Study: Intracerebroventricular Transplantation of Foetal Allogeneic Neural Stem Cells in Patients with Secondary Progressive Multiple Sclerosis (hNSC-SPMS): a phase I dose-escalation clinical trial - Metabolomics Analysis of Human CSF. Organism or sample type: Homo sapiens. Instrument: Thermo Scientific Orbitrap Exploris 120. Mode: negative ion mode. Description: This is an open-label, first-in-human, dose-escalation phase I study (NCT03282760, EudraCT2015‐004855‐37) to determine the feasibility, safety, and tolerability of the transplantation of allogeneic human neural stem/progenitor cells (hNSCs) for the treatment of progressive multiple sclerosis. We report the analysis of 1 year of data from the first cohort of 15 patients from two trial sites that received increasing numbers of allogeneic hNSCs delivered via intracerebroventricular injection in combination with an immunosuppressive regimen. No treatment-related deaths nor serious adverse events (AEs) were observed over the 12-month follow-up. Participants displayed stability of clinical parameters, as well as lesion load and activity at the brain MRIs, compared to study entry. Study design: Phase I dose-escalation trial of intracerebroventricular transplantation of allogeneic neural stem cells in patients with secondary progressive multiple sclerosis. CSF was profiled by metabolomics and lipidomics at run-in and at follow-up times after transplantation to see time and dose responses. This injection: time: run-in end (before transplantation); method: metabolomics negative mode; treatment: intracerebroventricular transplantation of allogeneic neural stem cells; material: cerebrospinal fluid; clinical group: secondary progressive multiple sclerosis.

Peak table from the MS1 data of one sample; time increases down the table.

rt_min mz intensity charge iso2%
0.58 158.9598 1.7e5 - -
0.58 254.9493 1.7e5 - -
0.58 168.9993 1.5e5 - -
0.58 91.0220 1.4e5 - -
0.58 247.4379 1.4e5 - -
0.58 88.9543 1.3e5 - -
0.58 368.8840 1.2e5 - -
0.58 206.9427 1.2e5 - -
0.58 592.8536 1.0e5 1 86
0.58 461.1463 1.0e5 - -
0.58 118.9447 1.0e5 - -
0.58 248.4390 8.8e4 - -
0.58 178.9632 8.7e4 - -
0.58 240.9336 7.4e4 - -
0.58 218.9053 7.2e4 - -
0.58 442.8743 5.2e5 - -
0.58 310.9691 4.1e5 - -
0.58 196.9232 3.4e5 - -
0.58 536.9339 2.7e5 1 47
0.58 68.0142 1.4e5 - -
0.58 348.8994 1.2e5 - -
0.58 299.0934 1.0e5 - -
0.58 92.0254 8.2e4 - -
0.58 106.0411 7.2e4 - -
0.59 216.9094 6.1e5 - -
0.59 406.9923 4.1e5 - -
0.59 348.8145 1.6e5 - -
0.59 115.0401 1.2e5 - -
0.59 129.0193 1.5e6 - -
0.59 132.9002 2.1e5 - -
0.59 248.9785 2.0e5 - -
0.59 304.8981 1.5e5 - -
0.60 163.8403 1.2e6 - -
0.60 136.8917 1.2e6 - -
0.60 87.0087 1.2e6 - -
0.60 98.9559 9.3e5 - -
0.60 188.8565 8.3e5 - -
0.60 237.0074 5.3e5 - -
0.60 135.8948 5.0e5 - -
0.60 264.9433 4.8e5 - -
0.60 283.9195 2.7e5 - -
0.60 98.9643 2.4e5 - -
0.60 137.8919 2.0e5 - -
0.60 97.9595 1.9e5 - -
0.60 189.8543 1.7e5 - -
0.60 286.8238 1.7e5 - -
0.60 210.0286 1.6e5 - -
0.60 192.9582 1.5e5 - -
0.60 266.9404 1.3e5 - -
0.60 220.9157 1.3e5 - -
0.60 192.8489 1.2e5 - -
0.60 168.9141 1.0e5 - -
0.60 304.9411 9.4e4 - -
0.60 287.8219 7.1e4 - -
0.60 138.9707 1.5e6 - -
0.60 254.9816 3.2e5 - -
0.60 293.0450 2.2e5 - -
0.60 217.0162 1.6e5 - -
0.60 330.8420 1.5e5 - -
0.60 242.0670 1.5e5 - -
0.60 154.9062 1.2e5 - -
0.60 182.8977 1.2e5 - -
0.60 220.9534 9.4e4 - -
0.60 140.9665 7.9e4 - -
0.60 133.0143 5.7e5 - -
0.60 154.9187 5.4e5 - -
0.60 179.9030 2.9e5 - -
0.60 145.0142 2.8e5 - -
0.60 264.9055 2.8e5 - -
0.60 170.8837 1.6e5 - -
0.60 599.1940 1.4e5 - -
0.60 224.8333 1.2e5 - -
0.60 294.9935 1.2e5 - -
0.61 85.0294 8.8e5 - -
0.61 178.9051 7.6e5 - -
0.61 180.9004 2.6e5 - -
0.61 208.8574 2.5e5 - -
0.61 209.0302 2.3e5 - -
0.61 180.9024 2.2e5 - -
0.61 132.0303 1.6e5 - -
0.61 93.0207 1.5e5 - -
0.61 294.7083 1.4e5 - -
0.61 302.0994 1.1e5 - -
0.61 355.0880 1.0e5 - -
0.61 147.9589 9.6e4 - -
0.61 482.1612 9.3e4 - -
0.61 205.0353 4.5e5 - -
0.61 285.9111 2.9e5 - -
0.61 558.1676 2.6e5 - -
0.61 128.0353 2.3e5 - -
0.61 98.9669 2.3e5 - -
0.61 88.9880 2.2e5 - -
0.61 259.0225 2.1e5 - -
0.61 268.8511 1.9e5 - -
0.61 230.0670 1.7e5 - -
0.61 156.9158 1.6e5 - -
0.61 82.9718 1.5e5 - -
0.61 189.0041 1.5e5 - -
0.61 78.9591 1.3e5 - -
0.61 228.9936 1.0e5 - -
0.61 265.9034 1.0e5 - -
0.61 250.9757 9.9e4 - -
0.62 147.0299 7.5e5 - -
0.62 283.9140 7.1e5 - -
0.62 136.0332 6.8e5 - -
0.62 286.9088 6.6e5 - -
0.62 499.0895 5.5e5 1 -
0.62 132.9368 4.4e5 - -
0.62 226.9964 3.8e5 - -
0.62 206.8605 3.8e5 - -
0.62 179.0560 3.6e5 - -
0.62 130.9986 3.1e5 - -
0.62 309.1021 2.8e5 - -
0.62 196.0545 2.8e5 - -
0.62 202.0722 2.6e5 - -
0.62 248.0235 2.3e5 - -
0.62 423.0738 2.1e5 - -
0.62 266.9016 1.6e5 - -
0.62 344.0754 1.4e5 - -
0.62 393.2777 1.0e5 - -
0.62 177.0313 8.9e4 - -
0.62 270.8481 8.1e4 - -
0.62 84.0091 7.3e4 - -
0.62 274.1045 1.3e6 1 -
0.62 571.1116 5.4e5 1 -
0.62 142.9729 4.6e5 - -
0.62 241.0119 4.0e5 - -
0.62 838.0058 3.6e5 1 46
0.62 89.9697 2.5e5 - -
0.62 197.9732 2.3e5 - -
0.62 174.0409 2.1e5 - -
0.62 231.0987 1.9e5 - -
0.62 154.9987 1.9e5 - -
0.62 481.6596 1.8e5 - -
0.62 574.1088 1.7e5 - -
0.62 694.6672 1.7e5 - -
0.62 170.8323 1.6e5 - -
0.62 199.8050 1.5e5 - -
0.62 719.1491 1.3e5 - -
0.62 83.0251 1.2e5 - -
0.62 462.9891 1.1e5 - -
0.62 356.9827 1.1e5 - -
0.62 72.9931 1.1e5 - -
0.62 367.2433 1.0e5 - -
0.62 261.0287 7.6e4 - -
0.63 146.8667 8.8e5 - -
0.63 497.0928 8.1e5 - -
0.63 267.0722 3.9e5 - -
0.63 645.1303 3.6e5 1 56
0.63 193.0352 3.6e5 - -
0.63 333.0594 3.4e5 - -
0.63 197.8079 3.2e5 - -
0.63 195.8109 2.3e5 - -
0.63 117.0194 2.1e5 - -
0.63 259.0129 1.9e5 - -
0.63 82.9719 1.9e5 - -
0.63 288.7783 1.6e5 - -
0.63 292.7122 1.3e5 - -
0.63 204.0335 1.2e5 - -
0.63 264.9519 1.1e5 - -
0.63 353.0594 1.1e5 - -
0.63 229.0119 1.1e5 - -
0.63 296.7052 8.7e4 - -
0.63 171.0065 9.6e5 - -
0.63 85.0294 6.8e5 - -
0.63 75.0088 5.7e5 - -
0.63 193.9789 2.6e5 - -
0.63 130.0227 1.3e5 - -
0.63 99.0088 1.0e5 - -
0.63 290.0881 1.0e5 - -
0.64 105.0194 1.3e6 - -
0.64 140.9759 4.8e5 - -
0.64 70.9461 4.2e5 - -
0.64 149.0456 4.1e5 - -
0.64 195.9760 3.6e5 - -
0.64 80.9749 3.4e5 - -
0.64 573.1087 3.4e5 - -
0.64 72.9432 3.4e5 - -
0.64 296.0381 3.1e5 - -
0.64 695.3320 2.4e5 - -
0.64 836.6751 2.1e5 - -
0.64 87.9726 2.1e5 - -
0.64 307.1148 1.3e5 - -
0.64 275.1251 1.0e5 - -
0.64 337.0777 1.0e5 - -
0.64 167.8344 1.5e6 1 14
0.64 148.8639 1.2e6 - -
0.64 248.9658 8.2e5 - -
0.64 250.9630 5.1e5 - -
0.64 170.8294 4.4e5 - -
0.64 498.0929 2.6e5 - -
0.64 180.8596 1.1e5 - -
0.65 154.9337 1.0e6 - -
0.65 202.8283 7.0e5 - -
0.65 365.2464 2.1e5 - -
0.65 160.8421 1.7e5 - -
0.65 182.9472 1.2e6 - -
0.65 184.9443 7.8e5 - -
0.65 186.9415 2.2e5 - -
0.65 789.4671 1.1e6 - -
0.65 390.7093 9.6e5 - -
0.65 332.7508 9.3e5 - -
0.66 646.5307 1.5e6 - -
0.66 274.7921 1.4e6 - -
0.66 508.6236 1.2e6 - -
0.66 624.5407 9.2e5 - -
0.66 156.8778 5.9e5 - -
0.66 282.7778 9.6e5 - -
0.66 286.7719 9.2e5 - -
0.66 260.9791 8.0e5 - -
0.66 320.9347 5.9e5 - -
0.66 262.9762 5.0e5 - -
0.66 125.0011 4.8e5 - -
0.66 124.9914 3.9e5 - -
0.67 220.8711 9.4e5 - -
0.67 205.0175 7.5e5 - -
0.67 78.9189 6.7e5 - -
0.67 499.0399 1.4e6 - -
0.67 350.9630 1.4e6 - -
0.67 177.0405 1.3e6 - -
0.67 403.0211 1.0e6 - -
0.67 267.0722 9.5e5 - -
0.67 334.9506 9.3e5 - -
0.67 219.0455 8.2e5 - -
0.67 128.0353 8.1e5 - -
0.67 184.9599 7.5e5 - -
0.67 321.0180 6.3e5 - -
0.67 197.0222 3.2e5 - -
0.67 275.0540 2.5e5 - -
0.68 276.9918 1.5e6 - -
0.68 701.0228 1.3e6 - -
0.68 440.9980 1.3e6 - -
0.68 431.0523 1.1e6 - -
0.68 267.0463 1.1e6 - -
0.68 349.0493 1.0e6 - -
0.68 213.0493 9.1e5 - -
0.68 402.9742 8.5e5 - -
0.68 320.9713 8.0e5 - -
0.68 581.0428 6.4e5 - -
0.68 200.0540 6.0e5 - -
0.68 320.9971 5.6e5 - -
0.68 555.0772 4.8e5 - -
0.68 307.0647 4.3e5 - -
0.68 125.0244 4.3e5 - -
0.68 194.9887 3.9e5 - -
0.68 687.0069 3.8e5 - -
0.68 298.1144 3.8e5 - -
0.68 295.0523 3.3e5 - -
0.68 306.9556 3.0e5 - -
0.68 212.0653 1.6e6 - -
0.68 261.0592 1.5e6 - -
0.68 309.0681 1.1e6 - -
0.68 325.1253 1.0e6 - -
0.68 523.0012 9.4e5 - -
0.68 130.0622 9.2e5 - -
0.68 403.0834 9.0e5 - -
0.68 403.0001 7.6e5 - -
0.68 391.0711 7.5e5 - -
0.68 118.0510 6.6e5 - -
0.68 473.0742 6.4e5 - -
0.68 797.0415 6.3e5 - -
0.68 376.0713 6.2e5 - -
0.68 294.0684 6.0e5 - -
0.68 343.0622 5.9e5 - -
0.68 170.0435 5.9e5 - -
0.68 235.0200 5.7e5 - -
0.68 458.0746 5.5e5 - -
0.68 73.0295 5.3e5 - -
0.68 567.0061 4.6e5 - -
0.68 806.9869 4.0e5 - -
0.68 211.0823 3.2e5 - -
0.68 377.0553 3.0e5 - -
0.68 495.0561 2.7e5 - -
0.68 459.0585 2.4e5 - -
0.68 104.0353 1.9e5 - -
0.68 649.0096 1.9e5 - -
0.68 133.0507 1.8e5 - -
0.69 154.0622 9.7e5 - -
0.69 724.9840 4.5e5 - -
0.69 249.0468 3.5e5 - -
0.69 553.0116 2.7e5 - -
0.69 710.9685 2.5e5 - -
0.69 139.0002 1.7e5 - -
0.69 236.0653 1.5e5 - -
0.69 496.0096 2.0e5 - -
0.69 85.0295 9.7e5 - -
0.69 165.0766 8.8e5 - -
0.69 131.0714 7.4e5 - -
0.69 183.0275 3.6e5 - -
0.70 362.0809 1.1e6 - -
0.70 296.1351 9.8e5 - -
0.70 184.0591 9.6e5 - -
0.70 280.0779 8.7e5 - -
0.70 135.0312 5.2e5 - -
0.70 157.0871 4.4e5 - -
0.70 83.0139 4.0e5 - -
0.70 480.9904 4.0e5 - -
0.70 363.0649 3.2e5 - -
0.70 452.9956 1.9e5 - -
0.70 652.9270 1.8e5 - -
0.70 642.9811 9.5e5 1 -
0.70 748.9452 4.8e5 - -
0.70 130.9442 4.2e5 - -
0.70 464.9592 3.6e5 - -
0.70 167.0438 3.1e5 - -
0.70 649.0300 2.1e5 - -
0.70 754.9943 1.8e5 - -
0.71 495.0062 1.3e6 - -
0.71 164.0717 1.3e6 - -
0.71 246.0747 8.2e5 - -
0.71 844.9640 7.1e5 - -
0.71 467.0112 5.3e5 - -
0.71 382.9560 4.7e5 - -
0.71 546.9625 4.5e5 - -
0.71 577.0096 4.0e5 - -
0.71 567.0272 3.8e5 - -
0.71 524.9956 3.8e5 - -
0.71 628.9654 3.2e5 - -
0.71 549.0143 2.4e5 - -
0.71 860.9948 2.4e5 - -
0.71 344.1350 2.2e5 - -
0.71 580.4680 2.1e5 - -
0.71 672.9913 2.1e5 - -
0.71 576.9734 1.8e5 - -
0.71 161.1003 1.5e5 - -
0.71 510.9798 1.3e5 - -
0.71 696.9890 1.3e6 1 -
0.71 682.9743 6.7e5 - -
0.71 316.9843 6.4e5 - -
0.71 370.9924 5.3e5 - -
0.71 706.9351 4.6e5 - -
0.71 950.9280 4.0e5 - -
0.71 926.9669 3.8e5 - -
0.71 830.9485 3.6e5 - -
0.71 100.0097 3.5e5 - -
0.71 572.9754 3.0e5 - -
0.71 763.9650 2.7e5 - -
0.71 658.9761 2.5e5 - -
0.71 587.9809 2.4e5 - -
0.71 443.0136 2.4e5 - -
0.71 702.9711 2.1e5 - -
0.71 912.9518 2.1e5 - -
0.71 740.9789 2.1e5 - -
0.71 590.9887 2.0e5 - -
0.71 234.9812 1.7e5 - -
0.71 551.9530 1.7e5 - -
0.72 720.9503 1.1e6 - -
0.72 591.0250 8.4e5 1 -
0.72 442.9927 7.1e5 - -
0.72 778.9920 5.3e5 - -
0.72 640.9640 4.8e5 - -
0.72 398.9874 4.3e5 - -
0.72 533.9860 4.2e5 - -
0.72 288.9894 3.9e5 - -
0.72 428.9769 3.3e5 - -
0.72 613.9599 3.2e5 - -
0.72 386.9428 3.1e5 - -
0.72 326.9663 2.7e5 - -
0.72 803.9586 2.6e5 - -
0.72 894.9014 2.4e5 - -
0.72 673.0280 1.8e5 - -
0.72 678.9228 1.7e5 - -
0.72 722.4607 1.6e5 - -
0.72 936.9121 1.6e5 - -
0.72 385.0081 1.4e6 1 -
0.72 600.9710 1.0e6 - -
0.72 75.0088 1.0e6 - -
0.72 436.9643 9.3e5 - -
0.72 411.9908 7.5e5 - -
0.72 360.9895 7.5e5 - -
0.72 143.0212 7.2e5 - -
0.72 705.9256 5.7e5 - -
0.72 726.9323 4.8e5 - -
0.72 764.9763 3.7e5 - -
0.72 870.9408 3.4e5 - -
0.72 542.9286 3.1e5 - -
0.72 655.9586 3.1e5 - -
0.72 736.9241 3.0e5 - -
0.72 221.0020 3.0e5 - -
0.72 244.9632 2.9e5 - -
0.72 507.9269 2.5e5 - -
0.72 625.9406 2.4e5 - -
0.72 657.9173 2.4e5 - -
0.72 621.4694 1.9e5 - -
0.72 152.9782 1.8e5 - -
0.72 452.9384 1.7e5 - -
0.72 590.9404 1.6e5 - -
0.72 713.4363 1.4e5 - -
0.73 518.9674 1.1e6 - -
0.73 490.9725 3.1e5 - -
0.73 408.9694 2.7e5 - -
0.73 596.9367 2.7e5 - -
0.73 660.4542 2.6e5 - -
0.73 586.9549 2.1e5 - -
0.73 709.8924 1.9e5 - -
0.73 616.9441 1.7e5 - -
0.73 232.9656 1.4e6 - -
0.73 584.9393 6.8e5 1 -
0.73 630.9597 4.0e5 - -
0.73 696.9323 3.2e5 - -
